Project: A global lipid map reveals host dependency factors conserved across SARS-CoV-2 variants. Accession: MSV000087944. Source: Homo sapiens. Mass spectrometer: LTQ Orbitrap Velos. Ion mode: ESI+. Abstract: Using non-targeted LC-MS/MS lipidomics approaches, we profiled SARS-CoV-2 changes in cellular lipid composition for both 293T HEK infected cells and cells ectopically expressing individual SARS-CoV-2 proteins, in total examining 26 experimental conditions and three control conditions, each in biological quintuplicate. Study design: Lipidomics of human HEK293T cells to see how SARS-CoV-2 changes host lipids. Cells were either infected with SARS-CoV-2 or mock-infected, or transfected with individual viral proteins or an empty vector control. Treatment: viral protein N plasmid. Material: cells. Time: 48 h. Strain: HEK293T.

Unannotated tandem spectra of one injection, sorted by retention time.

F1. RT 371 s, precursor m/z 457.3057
399.3677 100.0
439.3698 49.7
229.1577 20.7
329.3595 13.6
398.7627 13.1
339.2833 11.0
357.2361 9.7
397.2621 5.6
369.3373 4.0
375.3479 3.7
211.1270 3.3
413.1180 2.7

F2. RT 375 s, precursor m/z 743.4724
683.4270 100.0
685.6553 71.6
725.4648 58.5
473.1434 51.7
533.2654 32.0
684.3400 26.8
726.5615 22.9
305.1129 22.8
281.1040 17.8
708.6324 17.2
711.6334 14.4
468.3566 14.0
607.2664 12.2
699.9919 12.0

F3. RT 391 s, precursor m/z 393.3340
375.3505 100.0
155.0094 22.5
362.4376 17.4
305.3178 16.2
333.2320 14.4
200.0161 14.1
334.3654 13.6
248.2499 12.8
239.2551 12.4
374.4102 12.2
361.3620 11.9
336.2379 11.4
311.7071 10.9
303.3229 10.7

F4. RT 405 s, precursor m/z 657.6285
329.2848 100.0
268.2674 12.0
627.8894 10.3
537.6456 2.3

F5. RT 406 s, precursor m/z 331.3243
270.2714 100.0
331.3274 30.1
269.2683 28.4
268.2655 11.6
115.0874 2.5

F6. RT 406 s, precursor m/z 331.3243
269.3026 100.0
270.2990 59.1

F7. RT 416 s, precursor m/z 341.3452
84.0577 100.0
85.0304 38.7
114.0278 20.9
267.2776 17.6
115.0736 11.9
323.3949 10.1
268.2552 7.3
109.1086 2.8
111.9478 2.3
285.3154 2.1

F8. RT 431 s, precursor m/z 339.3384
321.3931 100.0
114.1273 55.9
265.2958 42.8
322.3020 18.3
247.2585 17.9
240.2592 13.8
303.3232 11.0
270.2879 9.8
108.0894 8.5
165.0790 7.6
267.2872 5.9
153.1678 5.0
281.1318 4.9
191.1266 4.3

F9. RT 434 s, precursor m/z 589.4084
571.5257 100.0
572.5551 68.1
531.3922 64.2
517.4296 64.1
507.3169 45.3
553.4310 43.8
529.3105 33.4
489.3121 30.4
503.0167 28.9
528.6689 28.9
452.0710 22.7
557.3029 20.2
463.3708 16.8
524.8856 16.1

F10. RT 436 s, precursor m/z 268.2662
211.2462 100.0
97.1245 50.8
88.1257 42.4
250.1314 41.6
165.1649 34.1
169.0631 28.7
212.0934 23.6
225.1079 19.8
154.0962 18.9
142.0736 13.8
197.2017 13.1
99.1040 12.0
109.1396 9.0
131.0063 7.8

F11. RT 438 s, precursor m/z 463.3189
383.3150 100.0
324.0498 9.0
286.2538 8.4
275.2264 7.6
122.0599 7.5
318.0402 7.3
252.9372 7.2
213.7858 7.1
161.1663 6.9

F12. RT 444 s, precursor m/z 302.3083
241.2285 100.0
284.3051 25.7
241.9987 22.9
271.3292 21.5
260.7164 14.6
285.1372 7.2
275.3367 4.8
102.1038 2.6
266.0937 2.3

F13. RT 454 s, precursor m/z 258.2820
231.1960 100.0
198.1832 35.5
157.1186 25.1
90.1144 22.2

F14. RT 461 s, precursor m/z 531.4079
184.0742 100.0
185.0778 38.1
186.0787 25.3
104.1075 3.8
513.3979 2.6
184.0537 2.2

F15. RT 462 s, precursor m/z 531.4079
184.0298 100.0
512.4475 67.0
513.4390 42.1
185.0341 33.2
186.1115 12.6
511.5001 2.5

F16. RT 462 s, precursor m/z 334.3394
241.2912 100.0
240.2977 41.7
91.0469 14.2
92.0350 8.1

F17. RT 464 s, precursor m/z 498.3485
480.3882 100.0
479.3936 74.1
184.0593 44.3
185.0430 17.6
104.0505 11.9
186.0618 8.6
478.4520 4.8

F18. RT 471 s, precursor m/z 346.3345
135.1775 100.0
328.3694 67.0
121.1149 65.3
81.0670 41.4
157.1869 37.8
109.1271 33.7
286.3208 27.2
136.1208 23.3
163.1841 19.8
172.2155 19.3
113.1399 17.7
173.1518 16.6
84.1132 16.1
101.1032 14.8

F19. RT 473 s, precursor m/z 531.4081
184.0744 100.0
104.1076 40.4
185.0780 26.3
105.1108 10.9
512.3950 9.1
186.0789 5.3
531.4072 4.9
347.3393 2.2

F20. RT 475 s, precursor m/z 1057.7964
529.4023 100.0
184.0744 80.5
104.1076 57.6
511.3916 15.2
258.1116 2.7
530.4059 2.5
346.3352 2.1

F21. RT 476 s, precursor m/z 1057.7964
529.7150 100.0
632.5250 16.6
511.4561 11.8
528.6636 4.8
543.4579 4.8

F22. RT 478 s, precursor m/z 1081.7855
104.1075 100.0
493.3136 76.3
492.3103 57.1
494.3166 42.2
552.3875 35.9
551.3847 25.8
553.3906 24.3
105.1109 16.7
146.9824 5.8

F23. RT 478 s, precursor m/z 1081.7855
552.3661 100.0
551.4262 74.8
553.3635 63.8
493.2858 26.4
492.2698 22.9
494.3562 11.7
544.3488 6.4
550.7015 5.6
633.5152 5.2
634.6148 5.1
543.3886 3.0
632.5493 2.9

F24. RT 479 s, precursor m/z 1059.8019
184.0743 100.0
104.1075 87.3
530.4053 77.8
531.4082 52.2
529.4026 49.5
185.0777 16.6
105.1109 12.3
492.3084 10.3
512.3950 7.7
513.3972 6.5
511.3873 6.0
551.3849 5.6
186.0795 5.5
409.1358 2.6

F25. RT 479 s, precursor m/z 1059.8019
530.4623 100.0
529.4627 92.2
531.4952 64.6
633.5896 33.6
634.7099 25.6
551.5388 21.6
632.4607 20.9
512.5569 17.9
513.4831 12.2
511.3823 11.4
492.3936 7.5
544.5560 6.0
528.6125 4.7
545.5279 4.4

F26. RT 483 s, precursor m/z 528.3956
184.0743 100.0
104.1075 61.4
528.3981 53.1
510.3836 13.2
258.1107 2.9
345.3292 2.6

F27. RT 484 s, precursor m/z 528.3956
510.4861 100.0
184.0741 34.6
511.4816 29.1
509.6910 3.3
467.2296 2.7

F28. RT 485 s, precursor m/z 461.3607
443.4590 100.0
444.4004 36.4
442.5055 15.3
289.2651 10.3
271.1825 9.2
401.2693 5.9
431.4281 5.7
277.1865 5.5
255.2137 5.4
137.1513 5.2
356.4216 5.1
213.2285 5.0
303.2987 4.7
451.4151 4.4

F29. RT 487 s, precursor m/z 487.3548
470.3465 100.0
347.3500 40.0
469.3345 12.7
346.3680 10.4
427.3030 3.1

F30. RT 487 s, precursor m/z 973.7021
487.3174 100.0
469.3002 19.0
346.3026 14.9
912.6678 4.1
488.5156 2.1

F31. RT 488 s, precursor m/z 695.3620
184.1377 100.0
677.3745 89.3
613.2612 81.6
506.4598 57.3
676.6236 54.6
678.4597 45.3
410.9893 39.1
507.2771 28.6
395.1723 23.4
523.4236 23.3
635.2973 23.2
455.8013 20.7
547.4022 19.7
437.2661 18.8

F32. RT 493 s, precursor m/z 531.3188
470.2661 100.0
531.3195 87.5
184.0744 43.7
167.9807 23.1
104.1076 20.2
185.0782 10.9
488.2767 5.8
105.1109 4.2
186.0787 3.5
469.2610 3.1
185.9920 2.8
512.3986 2.5

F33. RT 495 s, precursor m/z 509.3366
448.3975 100.0
466.3951 98.0
491.4388 16.1
184.0667 2.2

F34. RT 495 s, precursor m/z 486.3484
345.3288 100.0
314.3360 7.2
415.2148 4.0
271.2918 3.7
136.1279 3.5
453.0154 3.5
327.8242 3.4
482.9972 3.4
305.2446 3.4
318.1146 3.4
189.0137 3.3
326.0192 3.1
243.2355 3.1

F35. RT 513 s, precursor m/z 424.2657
301.1112 100.0
225.0817 36.4
105.0011 11.7
329.1744 8.4
301.7266 3.4

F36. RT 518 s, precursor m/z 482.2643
482.2633 100.0
421.2112 81.8
104.1075 38.9
167.9807 33.1
184.0742 4.5
439.2212 2.9

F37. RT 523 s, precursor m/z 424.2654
301.1705 100.0
225.1232 37.2
105.0530 11.4
329.2473 8.2

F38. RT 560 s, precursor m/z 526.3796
507.4570 100.0
508.4439 71.2
184.0385 42.0
185.0433 12.6
506.5945 5.1
186.1514 5.0
283.3065 3.7
509.4378 2.4

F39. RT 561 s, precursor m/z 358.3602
341.1925 100.0
270.1754 40.0
229.0885 37.4
312.3885 30.2
326.2710 29.0
149.0929 27.5
186.2263 22.8
116.0750 21.4
157.0408 19.9
128.1720 19.1
330.3592 19.1
267.0766 19.1

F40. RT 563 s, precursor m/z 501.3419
501.3414 100.0
500.3246 15.1

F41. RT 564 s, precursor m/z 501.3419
483.3953 100.0
482.5886 40.2
484.5408 38.0
443.2437 35.4
441.4654 35.1
343.2223 15.8
465.4414 15.3
440.6983 15.1
269.2400 14.2
371.1193 13.8
392.3004 13.5
272.1817 13.4
442.4079 12.5
339.3608 12.0

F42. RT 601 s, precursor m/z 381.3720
362.8149 100.0
206.8581 99.4
107.1444 95.8
334.7033 90.0
269.2269 86.9
300.1190 86.0

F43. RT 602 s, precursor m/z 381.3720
364.3821 100.0
363.4214 38.7
323.3402 3.9
205.1657 2.8
284.2321 2.6
247.2264 2.4
309.3660 2.1
321.2734 2.1
265.1457 2.0
197.2482 2.0

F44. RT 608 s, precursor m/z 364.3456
272.2829 100.0
290.2754 70.4
346.3686 55.9
271.3041 21.4
254.2736 18.3
345.3938 13.5
344.3317 2.5
135.0666 2.5
99.0834 2.3

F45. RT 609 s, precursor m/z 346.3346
272.2918 100.0
290.3398 32.0
328.3989 11.8
329.3249 10.6
107.1052 8.7
135.1082 6.5
270.2800 4.8
129.1641 4.7
288.3142 4.6
132.1333 4.5
117.1424 4.4
247.2546 4.3
311.2650 4.0
149.1283 3.9

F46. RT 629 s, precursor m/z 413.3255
395.4246 100.0
353.4352 55.3
345.2384 38.4
331.0919 37.3
324.8014 34.8
357.4052 32.1
385.4183 28.7
377.2953 26.5
328.1760 25.2
255.2711 22.9
268.9728 21.9
337.3914 20.8
251.1647 20.3
403.8945 19.9

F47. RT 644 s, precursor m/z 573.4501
555.4032 100.0
513.3629 84.3
491.3884 81.9
554.5635 70.7
515.4109 67.1
505.2213 60.0
564.5425 56.1
291.1003 50.3
328.8566 49.0
267.2814 47.5
255.1515 41.7
133.1053 36.7
488.4651 34.6
480.8495 31.6

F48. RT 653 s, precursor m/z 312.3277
312.3282 100.0
294.3178 0.5

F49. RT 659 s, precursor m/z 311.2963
293.3377 100.0
283.2526 20.1
252.2717 17.3
251.2845 16.3
135.1399 13.5
191.2048 11.6
111.1485 8.5
167.2055 8.3
301.8607 8.1
140.9547 7.5
149.0814 7.3
83.0891 6.9
223.2173 4.9
92.9685 4.4

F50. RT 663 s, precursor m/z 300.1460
300.1462 100.0
268.2656 6.4
269.2699 1.6
282.2820 0.7
186.9847 0.6
118.1127 0.6
248.9855 0.6
219.0580 0.5
100.0002 0.5

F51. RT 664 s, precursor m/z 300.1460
268.2993 100.0
282.3314 54.5
283.3225 25.3
269.2963 11.0
258.3170 8.8
123.1476 4.3
270.2703 4.0
273.3097 3.3
109.0804 3.1
139.1548 2.8
134.0233 2.2

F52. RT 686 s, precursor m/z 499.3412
441.3891 100.0
439.2526 71.6
416.7917 68.7
481.2884 63.4
482.4537 55.6
386.1698 35.0
450.6960 34.4
355.8492 33.3
411.1608 32.6
367.4227 31.6
269.2029 27.6
426.3958 22.8
437.3269 19.8
359.3452 19.8

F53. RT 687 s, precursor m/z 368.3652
350.4220 100.0
309.3209 62.4
269.2998 34.7
324.3389 24.3
326.9550 14.2
281.2979 11.9
352.2934 9.0
337.3178 8.8
322.1716 8.2
189.1120 7.6
221.2831 7.6
351.4346 7.1
85.0295 6.6
226.2237 6.2

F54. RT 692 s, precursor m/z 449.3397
431.3118 100.0
383.3438 22.6
129.0779 17.6
391.2024 17.4
343.3452 15.7
367.2394 14.6
263.2001 13.3
290.1609 13.1
131.0642 10.7
279.3268 9.9
375.3667 8.9
372.2714 8.3
99.0169 7.9
406.1895 7.5

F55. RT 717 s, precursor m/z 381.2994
380.3520 100.0
381.3023 67.0
381.3568 25.8
380.2914 2.3
380.3107 1.9
381.2386 1.9
381.2594 1.5
380.2630 0.9
381.2093 0.7
380.2373 0.5

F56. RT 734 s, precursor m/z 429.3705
411.3262 100.0
341.1406 87.4
318.8776 51.4
371.2726 37.5
369.1525 25.3
342.2914 19.4
345.3041 14.4
396.7621 12.2
429.3696 11.9
412.3944 10.5
355.2431 9.9
317.2297 8.1
129.0866 8.0
384.3394 7.8

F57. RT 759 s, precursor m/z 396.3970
336.3286 100.0
343.2394 55.1
179.0655 52.0
235.9996 47.6
170.9603 45.7
370.3989 45.6
272.1186 44.2
333.1167 43.3
97.0369 42.7
305.6792 42.7
380.3590 41.3

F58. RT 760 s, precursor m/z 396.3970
379.4169 100.0
378.4453 95.8
330.3916 39.0
365.1133 32.3
268.2712 27.0
351.3475 21.8
314.3492 20.5
237.1653 18.5
140.1335 17.9
133.1347 16.8
191.2130 16.1
377.3447 14.9
335.2655 13.3
223.1966 10.0

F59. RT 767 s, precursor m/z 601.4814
583.5519 100.0
541.4251 45.1
584.4748 35.2
543.4901 33.7
319.9136 28.9
519.2995 25.7
558.9884 23.4
517.8688 21.2
425.3645 20.1
503.5349 18.5
354.3644 17.9
393.2400 17.1
533.2949 16.8
515.3224 16.7

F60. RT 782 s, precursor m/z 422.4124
364.2816 100.0
405.3528 75.1
340.2440 30.9
254.0494 23.8
354.0440 20.1
341.1550 17.5
195.1664 16.4
269.2578 15.8
387.8109 14.6
193.1700 12.7
360.7776 12.7
378.3637 12.2
219.2337 12.1
339.2034 12.0

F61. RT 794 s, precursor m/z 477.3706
459.4649 100.0
460.3873 87.1
345.3960 32.3
431.4576 31.4
301.2638 23.8
385.2924 19.3
419.3257 18.6
393.1924 17.1
164.1106 15.3
279.2632 15.2
413.4295 12.2
269.2136 12.1
303.2816 10.5
129.1076 9.6

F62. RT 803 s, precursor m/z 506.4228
488.4679 100.0
419.3974 20.3
425.3209 15.6
487.5233 14.4
439.2207 12.6
489.6830 11.6
169.1827 11.5
470.5125 10.8
446.2668 10.5
371.8755 8.5
498.4058 8.4
463.5166 8.3
445.2566 7.2
375.1952 7.1

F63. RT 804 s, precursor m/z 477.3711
459.4142 100.0
460.3359 92.0
417.2497 44.9
301.3416 22.8
328.7977 15.4
251.3159 13.8
404.3103 13.5
445.4510 13.1
326.3536 11.3
419.4386 8.8
291.2403 8.7
393.0084 8.5
283.0982 8.0
377.4529 6.8

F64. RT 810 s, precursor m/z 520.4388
502.5702 100.0
503.4125 45.4
264.3081 31.3
419.4561 5.3
490.6666 2.9
460.0099 2.6
438.4355 2.5
461.5029 2.3
475.3960 2.0
433.3935 2.0

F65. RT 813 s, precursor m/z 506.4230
419.3550 100.0
408.3754 78.7
489.3866 60.2
488.5310 54.1
497.4917 36.9
424.3128 34.9
316.3502 30.3
425.1294 26.6
341.1377 23.6
439.4746 23.0
256.3235 21.8
283.1717 21.1
421.1339 20.4
409.2233 20.0

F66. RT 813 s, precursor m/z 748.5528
183.9668 100.0
522.3091 85.4
494.2958 68.0
504.3353 41.8
476.3399 38.0
730.5876 16.8
607.5782 5.0
688.1771 4.6
662.8384 4.3
572.5825 3.3
731.6008 3.2
410.3917 3.2
177.0589 2.9
690.9039 2.8

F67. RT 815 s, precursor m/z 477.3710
460.4559 100.0
459.4791 87.1
417.3339 31.4
419.4635 23.0
363.4284 14.7
341.3853 12.9
372.4408 12.5
461.1176 12.4
209.2000 10.9
409.0482 10.5
347.2587 9.9
395.1740 9.2
285.3153 9.0
271.1084 8.7

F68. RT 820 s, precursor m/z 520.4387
502.5176 100.0
503.3037 56.2
264.2836 39.4
501.6964 12.4
460.2150 5.6
461.3699 5.2
462.3879 4.1
282.3278 3.6
256.1133 3.5
453.2934 3.2
179.1606 2.8
292.0462 2.8
237.2608 2.6
353.0544 2.2

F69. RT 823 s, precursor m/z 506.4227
408.2852 100.0
446.4532 84.7
487.7250 79.8
497.6044 79.1
419.3858 74.2
448.6816 61.1
386.4533 52.6
331.6900 48.8
464.3772 34.8
490.1900 32.9
437.0818 30.6
476.7460 29.7
369.2197 28.7
443.5064 28.2

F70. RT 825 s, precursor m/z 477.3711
459.5242 100.0
460.3690 84.2
441.3072 33.1
321.1670 23.7
467.9476 21.5
139.1018 21.1
417.2104 15.4
433.1760 13.8
445.3025 13.2
297.3307 11.6
357.3014 11.1
325.3896 11.0
419.7667 10.7
283.2541 10.6

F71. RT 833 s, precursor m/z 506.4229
488.5135 100.0
497.3957 56.9
408.3137 27.5
489.4714 18.5
453.9346 13.9
252.2461 11.5
421.6764 11.3
450.9614 10.8
421.0338 8.9
336.1407 8.8
330.3637 8.2
449.3768 7.6
471.2852 7.5
462.1425 7.1

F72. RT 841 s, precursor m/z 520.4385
502.5739 100.0
264.2879 52.8
503.3817 47.4
490.5438 8.0
282.2677 7.6
501.3363 7.3
460.6843 3.6
358.4046 2.7
439.3013 2.5
424.3477 2.4
219.2662 2.3
462.4149 2.2
477.6551 2.2
463.1806 2.1

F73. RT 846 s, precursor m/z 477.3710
460.2945 100.0
459.4759 71.1
417.3657 34.9
441.5173 20.9
419.4211 19.6
337.2767 17.1
319.3375 14.2
181.0199 12.5
137.0715 11.6
388.4259 11.0
394.9112 10.2
468.9855 9.9
385.0724 9.3
327.3456 8.3

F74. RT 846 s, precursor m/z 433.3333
293.1162 100.0
126.9942 89.9
85.0841 81.6
141.1202 62.5
275.2480 45.7
289.2274 41.7
416.3244 39.6
307.1794 38.9
149.0317 29.5
415.2879 21.9
167.0642 9.5
291.7415 4.9
269.0490 4.8
273.2478 4.6

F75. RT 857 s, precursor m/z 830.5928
645.4869 100.0
570.5233 68.2
571.6565 66.8
771.5835 44.8
811.7582 40.5
770.6797 39.7
527.2979 27.0
311.2282 26.3
341.2979 24.3
486.3575 21.6
813.7049 21.3
689.5245 20.5
743.6041 20.1
749.5717 19.7

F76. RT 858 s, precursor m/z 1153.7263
1135.6779 100.0
825.1531 45.2
1093.4603 34.8
896.6022 32.5
1068.6879 30.7
1073.6221 21.2
815.7097 16.8
1117.5444 16.4
649.5510 14.4
792.3797 13.4
841.6897 12.8
836.9249 12.7
1091.6082 12.7
845.2000 12.4

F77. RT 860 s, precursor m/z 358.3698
358.3742 100.0
268.2215 40.4
339.2874 30.6
341.2767 21.0
266.2986 13.5
115.1193 10.2
246.0125 9.0
106.1040 8.1
284.2534 6.5
214.1248 6.1
330.0051 4.3
272.1697 3.7
300.2392 3.5
286.2534 2.9

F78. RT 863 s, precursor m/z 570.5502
272.2932 100.0
225.2477 37.2
254.2982 17.6
328.3955 9.2
135.0416 7.6
553.5298 7.0
570.5472 6.8
123.0510 6.8
149.1616 5.6
121.1293 5.5
137.0621 4.3
172.1980 3.9
283.2554 3.6
371.1985 3.3

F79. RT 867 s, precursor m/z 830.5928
571.7107 100.0
570.7815 87.8
645.6738 87.1
748.7334 82.0
772.6422 55.2
743.5499 52.7
771.7625 50.3
513.5486 47.9
283.0764 45.6
812.8908 45.3
529.0789 38.8
523.7493 38.5
770.5889 32.4
796.8818 31.7

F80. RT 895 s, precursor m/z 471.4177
330.3262 100.0
454.3193 94.5
453.4193 92.6
397.3509 84.3
413.4390 80.2
379.2033 65.9
366.3921 64.6
437.4750 62.7
331.3921 61.9
339.2163 50.3
429.2014 44.1
323.2235 37.5
435.3950 34.4
414.4356 34.1

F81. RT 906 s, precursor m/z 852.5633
184.0745 100.0
286.9921 66.3
765.4528 15.4
681.6692 4.8
506.3773 4.7
99.9080 4.7
235.2751 4.6
143.9456 4.5
304.9998 4.5
385.2022 4.2
366.7980 4.2
565.7098 4.2
322.8816 4.1
508.9356 4.1

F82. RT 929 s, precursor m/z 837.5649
652.6509 100.0
778.7277 36.0
777.6507 23.5
651.8322 20.2
818.8881 15.1
577.6116 12.3
819.7649 12.3
650.5722 11.5
747.5723 9.6
556.2456 9.0
795.1484 8.4
791.2167 8.4
751.5681 7.6
383.1941 6.9

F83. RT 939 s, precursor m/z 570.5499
272.2761 100.0
225.1573 49.7
254.2249 22.7
328.3303 11.7
135.0511 11.6
496.5340 11.2
137.0525 6.9
120.9926 6.8
149.0208 6.6
123.1243 5.8
207.1189 5.6
553.4725 4.5
153.1474 3.7
514.5189 3.7

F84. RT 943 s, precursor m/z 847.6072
509.3527 100.0
506.2850 65.1
507.2666 61.2
765.5328 58.2
787.7040 57.8
459.3325 57.1
789.6309 56.5
829.5895 52.8
517.1295 51.6
604.6783 49.4
648.5611 47.4
735.6407 45.1
760.8761 43.7
759.6686 41.1

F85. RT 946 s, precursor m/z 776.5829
522.4291 100.0
504.4105 44.2
184.0486 38.1
717.5260 12.4
758.7049 6.3
593.5256 3.5
521.2455 2.0

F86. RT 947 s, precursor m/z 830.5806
743.5765 100.0
812.6903 24.3
771.5667 24.0
645.6547 16.3
570.5742 13.9
744.6216 10.3
571.4774 8.6
769.7219 8.6
757.4470 8.0
745.4993 7.6
184.1249 6.9
787.5461 6.8
749.3180 6.8
742.8351 6.5

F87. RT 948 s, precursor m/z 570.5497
272.2873 100.0
225.1779 41.4
254.3148 24.2
328.3727 15.4
496.5540 9.5
135.0605 8.0
149.1768 6.3
121.0700 5.4
137.1685 4.2
163.1650 3.9
123.0828 3.5
207.2052 3.5
514.6608 3.3
153.1456 2.8

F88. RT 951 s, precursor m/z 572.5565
273.2820 100.0
272.3043 72.9
225.1739 40.7
226.1950 28.3
497.5902 13.6
135.1255 10.9
121.0245 7.8
137.0635 6.9
328.3813 6.9
150.1057 6.4
498.6074 5.8
227.2091 5.4
122.1651 5.2
136.0171 5.2

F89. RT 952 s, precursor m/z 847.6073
789.5327 100.0
829.4366 36.0
662.5686 31.6
283.0190 21.6
648.4919 16.4
462.2841 10.8
788.1330 9.2
222.0547 8.1
647.7198 8.1
830.6511 7.9
565.5034 7.4
506.3697 7.3
461.2955 6.9
509.2668 6.2

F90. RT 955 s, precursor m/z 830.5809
743.6044 100.0
772.5889 47.6
812.5154 32.0
570.6177 27.9
645.6213 27.4
771.6277 18.6
744.6824 13.6
265.9675 10.2
565.6713 9.2
571.6586 9.0
754.4162 7.4
770.8177 7.3
765.3723 6.7
813.4497 5.6

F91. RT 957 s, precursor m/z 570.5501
272.2977 100.0
225.1634 45.3
254.2680 24.5
496.5841 12.0
135.1220 9.1
123.0287 4.7
149.1376 4.5
121.0495 4.4
271.3132 4.4
172.1818 4.4
137.1407 4.2
151.1824 3.5
158.1623 3.5
207.1812 2.8
